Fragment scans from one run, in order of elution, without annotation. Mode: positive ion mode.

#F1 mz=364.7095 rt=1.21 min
- LARGE (> 33 %): 161.0972 335.2086 224.1428 279.1756 168.0817 356.1583
- MEDIUM (8–33 %): 189.0906 246.1127 239.1165 236.1441 253.1665 169.0693 166.1039 281.1634 350.2159 194.0974 186.0905 243.1494 336.2096 228.1012 196.1465 280.1734 307.1819 328.1642 357.1668 324.2030 338.1495 331.1791 225.1547 180.1438 162.1000 349.2339 208.1404
- SMALL (≤ 8 %): 272.1261 339.1357 347.2072

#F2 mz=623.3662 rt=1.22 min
- LARGE (> 33 %): 540.0050 477.9889 393.9687 558.0185
- MEDIUM (8–33 %): 475.9940 455.9837 413.9765 331.9542 351.9568 289.9439 269.9394 415.9704 287.9490 311.9474 274.9331 412.1828 395.9635 290.9270 267.9411 457.9820 329.9615 353.9532 541.0067 333.9488 352.9455 411.9761 373.9659 291.9407 245.9402 309.9553
- SMALL (≤ 8 %): 349.9611 247.9334 229.9280 204.9728 292.9248 391.9716

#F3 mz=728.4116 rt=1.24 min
- LARGE (> 33 %): 392.2290 580.3093 623.3524
- MEDIUM (8–33 %): 168.0820 393.2318 335.2072 624.3544 581.3122 161.0974 606.3283 418.2432 562.2984 246.1107 224.1425
- SMALL (≤ 8 %): 279.1604 189.0917 374.2188 685.3521 463.2651 605.3408 253.1674 710.3831 435.2700 607.3289 281.1627 356.1573 375.2096 239.1158 711.3809 196.1480 563.2988 336.2100 419.2458 540.3109 686.3558 467.2605

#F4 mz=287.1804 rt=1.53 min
- LARGE (> 33 %): 251.1524
- MEDIUM (8–33 %): 269.1601 241.1679 252.1538 224.1425 139.1024
- SMALL (≤ 8 %): 223.1562 270.1670 182.1219 209.1293 227.1399 242.1705 285.1548 185.1084 168.0774 140.1000

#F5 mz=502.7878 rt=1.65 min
- LARGE (> 33 %): 342.1804 288.1352 341.1962 191.0845 384.1964
- MEDIUM (8–33 %): 403.1723 330.1580 243.1167 343.1808 272.1265 230.1424 156.0797 255.0969 403.6738 377.1475 263.1378 310.1684 501.2833 276.1670 489.2713 278.1058 325.1022 282.1328 244.1372 215.1280 285.1586 306.1540 404.1907 157.1008 229.1150 235.1159 258.1560 326.1433 248.1079 297.1418 313.1310

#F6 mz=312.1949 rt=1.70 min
- LARGE (> 33 %): 221.1442 195.1191 183.0910 237.1361 141.0721 146.0662
- MEDIUM (8–33 %): 254.1624 284.1647 144.0857 182.1170 153.1437 240.1710 282.1580 200.1183 194.1297 268.1730 142.1035 224.1439 223.1519 201.1059 153.0744 208.1480 212.1395 152.1064 238.1347 299.1843 184.0913 300.1831 257.1653 164.1094 167.1150 249.1192
- SMALL (≤ 8 %): 170.0667 266.1573 169.1114 258.1879

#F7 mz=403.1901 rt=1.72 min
- LARGE (> 33 %): 335.1690 276.1671 267.1626 311.1331 377.2108 259.1443
- MEDIUM (8–33 %): 335.6667 258.1559 293.1253 394.1719 175.1200 137.0292 301.1205 350.1777 401.1714 214.1659 336.1704 241.1305 326.6556 248.1077 231.0800 294.1236 331.2134 360.1813 251.1072
- SMALL (≤ 8 %): 159.0961 154.0575 288.2067 327.1564 252.1067 378.2107 277.1674 395.1704 229.1268 240.1382 260.1459

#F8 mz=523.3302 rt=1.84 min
- LARGE (> 33 %): 355.2074 505.3089 237.1362 195.1165
- MEDIUM (8–33 %): 520.2828 487.3001 329.2277 506.3038 356.2075 248.1288 521.2873 341.1915 183.0931 220.1337 238.1407 338.1815 445.2823 194.1302 196.1179 502.2716 488.3016
- SMALL (≤ 8 %): 211.1542 342.1903 136.0818 320.1661 312.1956 330.2339 201.1034 337.1914 296.1601 503.2725 212.1384 348.1642 295.1728 276.1657 254.1624

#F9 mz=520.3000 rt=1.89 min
- LARGE (> 33 %): 355.2071 237.1358
- MEDIUM (8–33 %): 195.1162 329.2284 356.2090 183.0907 505.3084
- SMALL (≤ 8 %): 320.1698 238.1360 211.1584 338.1790 296.1617 194.1314 487.2971 248.1289 220.1370 141.0730 330.2314 295.1750 337.1970 196.1176 201.0993 212.1421 312.2014 257.1606 166.0918 254.1593 313.1898 348.1639 445.2738 357.2121 282.1574 175.1215 359.1512 230.1391 169.1369

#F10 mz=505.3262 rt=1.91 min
- LARGE (> 33 %): 487.2965
- MEDIUM (8–33 %): 299.1804 445.2760 488.3016 237.1366 343.2012 220.1326 248.1266 136.0808 195.1143 502.2671 446.2748 183.0928 341.1859 355.2001 464.2583 235.1402 503.2614 342.1831 198.1613 294.1688
- SMALL (≤ 8 %): 345.1505 223.1205 348.1696 390.1807 197.1244 322.1787 347.1853 245.1196 326.1650 489.2979 169.1296 230.1409 261.1339 215.1245 344.1922

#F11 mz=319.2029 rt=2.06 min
- LARGE (> 33 %): 228.1538 183.0918 198.1322 251.1510 209.1306 141.0700 237.1595 200.1198 254.1933 241.1010 268.1732
- MEDIUM (8–33 %): 283.1074 296.1731 197.0769 240.1426 208.1457 177.1404 238.1632 226.1460 167.1600 255.1842 213.1030 256.0937 227.1567 252.1522 298.1889

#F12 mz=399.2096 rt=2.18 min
- LARGE (> 33 %): 327.1758 329.1909
- MEDIUM (8–33 %): 397.1824 325.1632 381.1892 328.1798 309.1647 310.1697
- SMALL (≤ 8 %): 311.1820 379.1704 307.1481 382.1914 159.0835 269.1036 326.1645 187.0755 267.1176 244.0916 255.1057 266.1096 225.0722 291.1500 396.2342 361.1633 337.1778 383.2094

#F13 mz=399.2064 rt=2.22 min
- LARGE (> 33 %): 327.1784
- MEDIUM (8–33 %): 397.1881 325.1580 328.1817 309.1682
- SMALL (≤ 8 %): 329.1936 381.1888 307.1490 379.1731 343.1436 326.1628 267.1185 253.1011 310.1701 382.1912 281.1079 363.1763 289.1322 339.1446 237.1334 344.1521 380.1789 361.1622 291.1574 383.1972

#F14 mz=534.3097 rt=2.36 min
- LARGE (> 33 %): 369.2244 302.1508 155.0882
- MEDIUM (8–33 %): 534.3032 373.2227 251.1524 209.1319 274.1561 343.2464 370.2251 303.1526 401.2194 183.0927 217.1373 374.2245
- SMALL (≤ 8 %): 219.1497 225.1761 352.2012 245.1284 284.1391 275.1607 371.2370 237.1378 351.2082 310.1789 326.2171 344.2348 195.1206 402.2184 208.1461 156.0915 252.1573 334.1870 531.2570 210.1357 141.0743

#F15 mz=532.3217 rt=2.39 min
- LARGE (> 33 %): 302.1522 369.2253 373.2238
- MEDIUM (8–33 %): 155.0875 274.1560 401.2188 251.1523 303.1533 343.2471 209.1311 217.1357 374.2298 370.2274 219.1528
- SMALL (≤ 8 %): 183.0917 245.1299 402.2206 284.1411 356.1993 352.1976 225.1731 351.2085 237.1353 326.2166 247.1466 231.1718 275.1568 195.1182 141.0703 459.2187 334.1857 355.2120 310.1756 348.1621 210.1342 201.1032

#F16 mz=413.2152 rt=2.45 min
- LARGE (> 33 %): 341.1898 413.2099 266.1089 182.0539
- MEDIUM (8–33 %): 411.2074 339.1773 342.1923 268.1200 323.1786 248.0991 343.1951 267.1077 395.2034 321.1629 183.0538 393.1898
- SMALL (≤ 8 %): 324.1903 231.0702 165.0292 194.0568 249.1059 269.1211 361.1553 325.1449 184.0467 250.1049 285.0940 340.1768 167.0370 270.1220 253.0681 276.1676 271.0819 359.1458 344.1539 394.1863

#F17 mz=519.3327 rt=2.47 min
- LARGE (> 33 %): 501.3168 519.3253 502.3181
- MEDIUM (8–33 %): 459.2943 136.0826 234.1532 195.1251 249.1544
- SMALL (≤ 8 %): 355.2078 262.1443 353.1900 237.1411 419.1740 220.1399 357.1791 248.1273 503.3259 361.2250 212.1703 198.1559 183.0899 460.2945 241.1184 240.1416 363.1363 277.1586 517.2599 263.1422 466.2021 229.1384 315.1556

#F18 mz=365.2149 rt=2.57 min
- LARGE (> 33 %): 136.0806 220.1368
- MEDIUM (8–33 %): 281.1519 248.1299 145.1059 221.1399
- SMALL (≤ 8 %): 297.1686 237.1898 249.1344 137.0855 219.1772 235.1562 159.1167 201.1692 222.1349

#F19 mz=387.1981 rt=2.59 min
- LARGE (> 33 %): 385.2156 288.1222 313.1960
- MEDIUM (8–33 %): 367.2033 295.1854 289.1221 384.2071 314.1979 366.1960 312.1757
- SMALL (≤ 8 %): 294.1675 368.2081 323.1128 311.1667 296.1866 274.1082 359.1346 341.1325 276.0977 290.1255 327.1445 297.1363 269.1061 277.1650 241.0814 245.0776 227.0750 293.1521 325.1263 204.0686

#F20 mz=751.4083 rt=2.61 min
- LARGE (> 33 %): 385.2157 387.1898 386.2190
- MEDIUM (8–33 %): 313.1954 358.1488 388.1911 288.1205 314.1978
- SMALL (≤ 8 %): 159.0965 295.1834 521.2086 401.1801 359.1540 391.1682 383.2018 329.1623 367.2078 620.2811 407.1905 330.1595 384.2056 289.1251 315.1818 389.1833 311.1575 341.1237 522.2098 347.1655 299.1151 296.1892 368.2072 319.1463 402.1835 340.1412 331.1474 263.1389

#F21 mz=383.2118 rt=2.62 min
- LARGE (> 33 %): 313.1975 311.1713
- MEDIUM (8–33 %): 295.1875 329.1632 293.1600 367.2054 365.1895 314.1996
- SMALL (≤ 8 %): 312.1754 347.1761 255.1099 239.1235 330.1643 366.1956 294.1594 259.1492 296.1861 327.1456 225.0732 309.1432 237.1862 273.0966 275.1485 169.0215 261.1119 249.1136 221.1082 276.1320 349.1904 288.1156 368.2053 283.1111 331.1500 380.1736

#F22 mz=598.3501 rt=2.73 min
- LARGE (> 33 %): 433.2568
- MEDIUM (8–33 %): 434.2578 407.2762 237.1371 195.1169 398.2177 152.1125
- SMALL (≤ 8 %): 416.2310 431.2393 183.0919 415.2433 211.1591 399.2103 408.2784 348.1660 238.1290 435.2614 390.2497 222.1277 194.1330 596.3216 251.1753 254.1630 201.1019 331.1414 432.2410 212.1473 373.2240 417.2307 282.1562 374.2108 196.1240 391.2408 400.2078 264.1479 300.1681

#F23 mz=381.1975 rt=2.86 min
- LARGE (> 33 %): 311.1833
- MEDIUM (8–33 %): 365.1938 293.1727 309.1563 327.1439
- SMALL (≤ 8 %): 312.1859 313.1970 291.1347 265.1454 363.1751 231.1006 323.1547 329.1628 195.0762 251.1285 295.1892 294.1459

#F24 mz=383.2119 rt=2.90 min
- LARGE (> 33 %): 311.1833
- MEDIUM (8–33 %): 365.1902 293.1716 312.1856 313.1923
- SMALL (≤ 8 %): 381.1829 327.1473 309.1599 295.1821 366.1935 291.1255 137.0853 136.0824 363.1802 294.1751 310.1637 345.1501 328.1489 239.1215 251.1248 323.1436

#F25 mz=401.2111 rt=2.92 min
- LARGE (> 33 %): 288.1208
- MEDIUM (8–33 %): 399.2298 289.1235 327.1938
- SMALL (≤ 8 %): 270.1089 345.1597 328.1999 381.2281 309.1643 326.1976 276.1675 291.1301 290.1173 276.0940 356.1783 398.2137 311.1491 329.1618 382.2314 296.1277

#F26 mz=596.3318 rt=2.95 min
- LARGE (> 33 %): 431.2375 237.1363 411.2700
- MEDIUM (8–33 %): 432.2401 195.1164 576.3475 405.2577 413.2274 251.1520 183.0904 433.2504 577.3538 412.2701 414.2198 578.3115
- SMALL (≤ 8 %): 211.1570 385.2899 297.1335 396.2018 313.1963 209.1323 348.1656 194.1336 238.1387 388.2368 406.2635 331.1400 376.2336 254.1610 579.3093 150.0963 201.1023 394.2432 141.0725 372.1937 226.1398

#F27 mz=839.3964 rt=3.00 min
- LARGE (> 33 %): 383.2056 477.1888
- MEDIUM (8–33 %): 459.1797 384.2064 311.1776 839.3839 478.1884 460.1745 399.1810
- SMALL (≤ 8 %): 437.1919 419.1899 461.1855 327.1513 339.1967 279.1225 312.1827 397.1103 385.2082 381.1942 479.2036 420.1884 425.1861

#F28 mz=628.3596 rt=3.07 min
- LARGE (> 33 %): 445.2550 610.3346
- MEDIUM (8–33 %): 251.1516 611.3354 446.2564 419.2746 209.1313 183.0916
- SMALL (≤ 8 %): 225.1735 463.2644 420.2769 428.2299 410.2176 612.3394 252.1531 402.2487 427.2433 431.2381 348.1630 447.2576 150.0967 141.0712 386.2065 268.1790 208.1457 331.1380 210.1366 596.3182 201.1007 403.2464 464.2646 297.1365 226.1617 314.1802 385.2230 263.1777

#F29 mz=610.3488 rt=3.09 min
- LARGE (> 33 %): 445.2545
- MEDIUM (8–33 %): 251.1513 446.2557 209.1312 419.2755 183.0913 225.1747
- SMALL (≤ 8 %): 141.0719 420.2769 447.2648 428.2322 410.2190 252.1536 150.0960 402.2490 208.1475 348.1646 427.2433 268.1783 201.0998 210.1384 314.1795 226.1593 297.1386 331.1397 386.2012 403.2408 228.1410 431.2368 385.2242 429.2326 382.2198 253.1595 411.2240 296.1727 592.3212

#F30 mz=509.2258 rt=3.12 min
- LARGE (> 33 %): 459.1787 491.2014 339.1926 477.1878 441.1703
- MEDIUM (8–33 %): 492.2043 340.1973 473.1901 460.1855 478.1887 442.1696 321.1776 415.1919 506.2601 221.1963
- SMALL (≤ 8 %): 413.1796 251.0959 461.1852 445.2416 493.2268 474.1954

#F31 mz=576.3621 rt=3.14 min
- LARGE (> 33 %): 411.2722
- MEDIUM (8–33 %): 251.1508 412.2711 385.2948 209.1310 183.0920 445.2549
- SMALL (≤ 8 %): 225.1711 141.0701 376.2345 348.1662 394.2433 560.2465 393.2585 386.2955 352.2241 368.2626 252.1512 210.1370 446.2542 377.2264 351.2386 208.1440 357.1899 419.1805 428.2343 268.1773 184.0864 256.1532 369.2573 298.1615 226.1683 429.2180 558.3403 254.1574 413.2760

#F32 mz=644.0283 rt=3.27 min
- LARGE (> 33 %): 445.2522 610.3348
- MEDIUM (8–33 %): 251.1518 642.3617 446.2535 419.2716 477.2768 427.2390 611.3367
- SMALL (≤ 8 %): 209.1308 428.2328 183.0899 410.2134 459.2726 420.2752 297.1328 451.2997 478.2847 225.1735 348.1650 624.3474 612.3401 382.2262 402.2433 447.2559 462.1922 331.1424 268.1709 141.0701 252.1481 285.1334 150.0968 393.1841

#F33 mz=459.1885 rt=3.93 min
- LARGE (> 33 %): 443.1799 240.0399
- MEDIUM (8–33 %): 415.1865 441.1749 353.1322 444.1828 391.1081 390.1167 416.1896

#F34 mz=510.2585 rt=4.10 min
- LARGE (> 33 %): 492.2372 493.2389
- MEDIUM (8–33 %): 474.2249
- SMALL (≤ 8 %): 462.2280 494.2416 475.2242 432.2223 430.2312 456.2155 448.2465 446.2290 463.2336 398.1583 464.2377 457.2075 227.1434 354.1710 433.2098 246.0784 220.1019 414.2085 225.1291 420.2450 253.1238 418.2285 449.2419 237.1328 355.1765 447.2317 270.1151 336.1648 178.0914 428.2257

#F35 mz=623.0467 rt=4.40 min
- LARGE (> 33 %): 459.1776 540.0076
- MEDIUM (8–33 %): 477.9919 558.0156 460.1826 393.9713 475.9955 413.9777 415.9710 331.9570 455.9892 351.9587 437.1939 289.9435 541.0052 311.9513 287.9510
- SMALL (≤ 8 %): 333.9514 290.9305 245.9454 269.9414 309.9605 247.9351 329.9626 373.9638 457.9903 291.9450 267.9532 352.9480 336.9511 186.9688 349.9655 248.9238 391.9836 288.9308 461.1818

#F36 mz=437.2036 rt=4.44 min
- LARGE (> 33 %): 419.1820 420.1870
- MEDIUM (8–33 %): 391.1863 227.1442 401.1720 373.1783
- SMALL (≤ 8 %): 173.1325 265.1571 191.0386 303.1246 159.1157 158.1155 211.1149 157.1055 225.1268 199.1483 375.1891 155.0903 253.1320 383.1601 402.1732 226.1335 269.0911 209.1253 143.0910 207.1211 266.1638 345.1735 421.1855 197.1055 145.1057 169.1039 147.0547 212.1202 183.1148 235.1169

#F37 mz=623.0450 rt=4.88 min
- LARGE (> 33 %): 540.0014 393.9685 475.9907 477.9869 558.0133
- MEDIUM (8–33 %): 455.9862 331.9536 413.9771 351.9603 269.9401 289.9447 290.9294 311.9508 245.9392 329.9601 247.9317 287.9469 415.9723 373.9593 353.9604 274.9297 291.9422 395.9667 267.9461 333.9503 349.9628 457.9816 411.9810
- SMALL (≤ 8 %): 309.9564 248.9248 476.9871 541.0127 433.9766 336.9468 170.9740 229.9282

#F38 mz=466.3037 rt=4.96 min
- LARGE (> 33 %): 325.2733
- MEDIUM (8–33 %): 326.2754 294.2792
- SMALL (≤ 8 %): 295.2818 327.2818

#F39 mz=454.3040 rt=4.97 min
- LARGE (> 33 %): 313.2719
- MEDIUM (8–33 %): 314.2756 282.2799
- SMALL (≤ 8 %): 315.2767 283.2812 398.3236 393.2367 394.2383

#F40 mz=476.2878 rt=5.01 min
- LARGE (> 33 %): 433.2290
- MEDIUM (8–33 %): 313.2728 434.2315 415.2178
- SMALL (≤ 8 %): 314.2761 416.2264 353.2638 435.2320 195.0060 315.2810 467.1989 449.1954

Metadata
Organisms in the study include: Streptomyces cattleya RLe1, Streptomyces mobaraensis RLe3, Streptomyces albospinus RLe7, Streptomyces lividans RLe9
Acquired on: micrOTOF-Q II
Sample: time: 96 hours; medium: solid medium
Data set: Lychnophora ericoides Endophytes Coculture 02
